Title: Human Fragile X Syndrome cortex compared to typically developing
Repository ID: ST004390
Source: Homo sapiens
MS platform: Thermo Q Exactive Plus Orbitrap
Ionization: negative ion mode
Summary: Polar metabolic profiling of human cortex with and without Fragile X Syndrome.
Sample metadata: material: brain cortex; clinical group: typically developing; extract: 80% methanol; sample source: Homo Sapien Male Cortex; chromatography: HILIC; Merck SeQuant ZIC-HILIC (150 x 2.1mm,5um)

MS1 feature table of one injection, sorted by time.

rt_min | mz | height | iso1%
9.39 | 161.993 | 4.4e4 | -
9.39 | 110.999 | 4.2e4 | -
9.39 | 100.984 | 3.2e4 | -
9.39 | 160.024 | 3.1e4 | -
9.39 | 94.992 | 3.0e4 | -
9.39 | 230.086 | 2.8e4 | -
9.42 | 115.075 | 2.3e5 | -
9.42 | 145.013 | 7.3e4 | -
9.42 | 303.013 | 5.7e4 | -
9.42 | 127.050 | 5.1e4 | -
9.42 | 86.023 | 5.1e4 | -
9.42 | 135.044 | 4.3e4 | -
9.42 | 295.967 | 4.1e4 | -
9.42 | 303.131 | 3.2e4 | -
9.42 | 278.034 | 3.1e4 | -
9.42 | 361.173 | 2.9e4 | -
9.42 | 289.116 | 5.6e4 | -
9.44 | 229.083 | 2.3e5 | -
9.44 | 120.011 | 2.1e5 | -
9.44 | 275.125 | 1.3e5 | -
9.44 | 290.100 | 1.0e5 | 14
9.44 | 242.078 | 1.0e5 | 10
9.44 | 89.020 | 6.3e4 | -
9.44 | 83.012 | 3.9e4 | -
9.44 | 360.142 | 3.9e4 | -
9.44 | 113.034 | 3.7e4 | -
9.44 | 400.990 | 3.5e4 | -
9.44 | 110.023 | 3.3e4 | -
9.44 | 246.968 | 3.3e4 | -
9.44 | 221.012 | 2.9e4 | -
9.45 | 497.102 | 6.2e4 | -
9.47 | 87.007 | 3.1e5 | -
9.47 | 259.971 | 1.4e5 | -
9.47 | 111.008 | 9.6e4 | -
9.47 | 217.989 | 7.4e4 | -
9.47 | 281.031 | 5.9e4 | -
9.47 | 346.126 | 5.1e4 | -
9.47 | 151.983 | 4.4e4 | -
9.47 | 381.091 | 4.0e4 | -
9.47 | 396.115 | 3.8e4 | 16
9.47 | 103.998 | 3.5e4 | -
9.47 | 124.039 | 3.5e4 | -
9.47 | 399.904 | 2.8e4 | -
9.49 | 219.062 | 2.4e5 | -
9.49 | 253.050 | 2.0e5 | 7
9.49 | 234.913 | 1.7e5 | -
9.49 | 171.040 | 1.6e5 | -
9.49 | 297.956 | 7.7e4 | -
9.49 | 312.891 | 7.3e4 | 15
9.49 | 252.924 | 7.2e4 | -
9.49 | 189.051 | 7.1e4 | -
9.49 | 279.945 | 3.9e4 | -
9.49 | 260.136 | 3.7e4 | -
9.49 | 199.097 | 3.1e4 | -
9.49 | 379.930 | 2.9e4 | -
9.49 | 306.989 | 2.9e4 | -
9.49 | 268.050 | 2.8e4 | -
9.50 | 347.040 | 9.1e4 | -
9.50 | 399.046 | 3.8e4 | -
9.51 | 199.001 | 2.0e5 | -
9.51 | 201.051 | 1.3e5 | -
9.51 | 336.993 | 7.1e4 | -
9.51 | 231.027 | 7.1e4 | -
9.51 | 325.078 | 6.5e4 | 20
9.51 | 202.119 | 6.4e4 | -
9.51 | 142.015 | 3.5e4 | -
9.51 | 421.039 | 3.4e4 | -
9.51 | 357.935 | 3.0e4 | -
9.51 | 125.096 | 2.9e4 | -
9.52 | 314.880 | 1.3e5 | -
9.52 | 357.948 | 6.8e4 | -
9.52 | 300.040 | 4.0e4 | -
9.52 | 382.136 | 3.8e4 | -
9.52 | 264.066 | 3.0e4 | -
9.54 | 232.130 | 9.5e4 | -
9.54 | 377.922 | 7.0e4 | -
9.54 | 330.953 | 5.0e4 | -
9.54 | 266.968 | 4.5e4 | -
9.54 | 480.113 | 4.2e4 | 25
9.54 | 463.115 | 3.7e4 | -
9.54 | 317.039 | 3.7e4 | -
9.56 | 455.912 | 6.5e4 | -
9.56 | 209.012 | 3.9e4 | -
9.56 | 342.071 | 3.3e4 | -
9.56 | 122.032 | 3.2e4 | -
9.56 | 239.034 | 3.1e4 | -
9.57 | 335.966 | 3.4e4 | -
9.59 | 326.989 | 1.5e5 | -
9.59 | 209.030 | 1.2e5 | -
9.59 | 96.959 | 9.8e4 | -
9.59 | 100.039 | 3.1e4 | -
9.61 | 219.978 | 9.1e4 | -
9.61 | 296.870 | 6.3e4 | -
9.61 | 307.007 | 4.8e4 | -
9.61 | 173.117 | 3.8e4 | -
9.61 | 479.870 | 3.7e4 | -
9.61 | 531.920 | 2.9e4 | -
9.64 | 555.866 | 5.2e4 | -
9.64 | 196.894 | 4.2e4 | -
9.64 | 433.943 | 4.2e4 | -
9.64 | 276.084 | 3.9e4 | -
9.64 | 163.061 | 3.8e4 | -
9.64 | 91.029 | 3.4e4 | -
9.64 | 223.028 | 3.0e4 | -
9.64 | 457.889 | 1.4e5 | -
9.64 | 362.051 | 3.0e4 | -
9.66 | 245.114 | 1.5e5 | -
9.66 | 167.996 | 1.0e5 | -
9.66 | 414.868 | 2.9e4 | -
9.68 | 198.917 | 1.7e5 | -
9.68 | 194.936 | 8.1e4 | -
9.68 | 96.976 | 7.4e4 | -
9.68 | 194.954 | 7.3e4 | -
9.68 | 176.943 | 6.3e4 | -
9.68 | 442.053 | 4.2e4 | -
9.68 | 137.939 | 3.6e4 | -
9.68 | 166.065 | 2.8e4 | -
9.71 | 207.044 | 7.4e4 | -
9.71 | 96.999 | 6.9e4 | -
9.71 | 288.997 | 4.0e4 | -
9.71 | 454.981 | 3.0e4 | -
9.71 | 140.976 | 3.0e4 | -
9.71 | 416.851 | 5.6e4 | -
9.71 | 231.135 | 3.6e4 | -
9.71 | 414.868 | 3.5e4 | -
9.73 | 106.040 | 2.0e5 | -
9.73 | 298.859 | 6.6e4 | -
9.73 | 228.062 | 6.2e4 | -
9.73 | 488.878 | 6.1e4 | -
9.73 | 103.002 | 4.3e4 | -
9.73 | 138.946 | 4.2e4 | -
9.73 | 230.126 | 3.8e4 | -
9.73 | 109.076 | 2.9e4 | -
9.74 | 316.869 | 2.1e5 | -
9.74 | 246.073 | 9.1e4 | -
9.76 | 390.901 | 1.4e5 | -
9.76 | 534.805 | 8.4e4 | -
9.76 | 398.886 | 5.6e4 | -
9.76 | 380.945 | 5.6e4 | -
9.76 | 164.115 | 4.1e4 | -
9.76 | 296.882 | 3.9e4 | -
9.76 | 136.961 | 3.4e4 | -
9.76 | 155.107 | 3.1e4 | -
9.76 | 412.870 | 2.5e5 | -
9.76 | 478.922 | 6.0e4 | -
9.76 | 552.959 | 5.2e4 | -
9.76 | 270.121 | 3.8e4 | -
9.78 | 136.948 | 1.9e5 | 17
9.78 | 436.828 | 1.7e5 | -
9.78 | 319.037 | 1.7e5 | -
9.78 | 412.883 | 1.5e5 | -
9.78 | 610.800 | 1.1e5 | 6
9.78 | 118.950 | 9.4e4 | -
9.78 | 216.916 | 7.8e4 | -
9.78 | 554.780 | 6.1e4 | -
9.78 | 416.842 | 5.4e4 | -
9.78 | 152.926 | 5.2e4 | -
9.78 | 217.119 | 4.8e4 | -
9.78 | 242.114 | 4.7e4 | -
9.78 | 374.957 | 3.6e4 | -
9.78 | 632.770 | 3.5e4 | -
9.79 | 308.058 | 5.7e4 | -
9.79 | 276.980 | 3.7e4 | -
9.81 | 231.098 | 2.0e5 | -
9.81 | 96.972 | 1.8e5 | -
9.81 | 415.846 | 1.4e5 | -
9.81 | 96.979 | 9.8e4 | -
9.81 | 78.965 | 7.9e4 | -
9.81 | 314.893 | 6.5e4 | 22
9.81 | 288.132 | 6.4e4 | -
9.81 | 652.757 | 6.1e4 | -
9.81 | 167.001 | 5.7e4 | -
9.81 | 330.880 | 4.9e4 | -
9.81 | 413.871 | 4.1e4 | -
9.81 | 138.019 | 3.9e4 | -
9.81 | 414.868 | 4.0e4 | -
9.83 | 134.027 | 8.3e4 | -
9.83 | 135.944 | 7.5e4 | -
9.83 | 78.980 | 4.8e4 | -
9.83 | 145.086 | 4.4e4 | -
9.83 | 133.991 | 3.2e4 | -
9.83 | 126.091 | 3.1e4 | -
9.83 | 254.937 | 2.8e4 | -
9.85 | 302.147 | 6.4e4 | -
9.85 | 474.813 | 5.9e4 | 13
9.85 | 395.130 | 5.1e4 | -
9.85 | 294.928 | 3.4e4 | -
9.88 | 196.950 | 1.9e5 | -
9.88 | 71.012 | 1.9e5 | -
9.88 | 196.894 | 4.7e4 | -
9.88 | 137.060 | 4.3e4 | -
9.88 | 153.091 | 3.9e4 | -
9.88 | 414.868 | 3.8e4 | -
9.88 | 431.038 | 3.4e4 | -
9.88 | 78.935 | 3.4e4 | -
9.88 | 175.115 | 3.2e4 | -
9.88 | 168.102 | 2.8e4 | -
9.88 | 508.933 | 2.8e4 | -
9.88 | 238.977 | 2.4e5 | -
9.88 | 437.177 | 5.4e4 | -
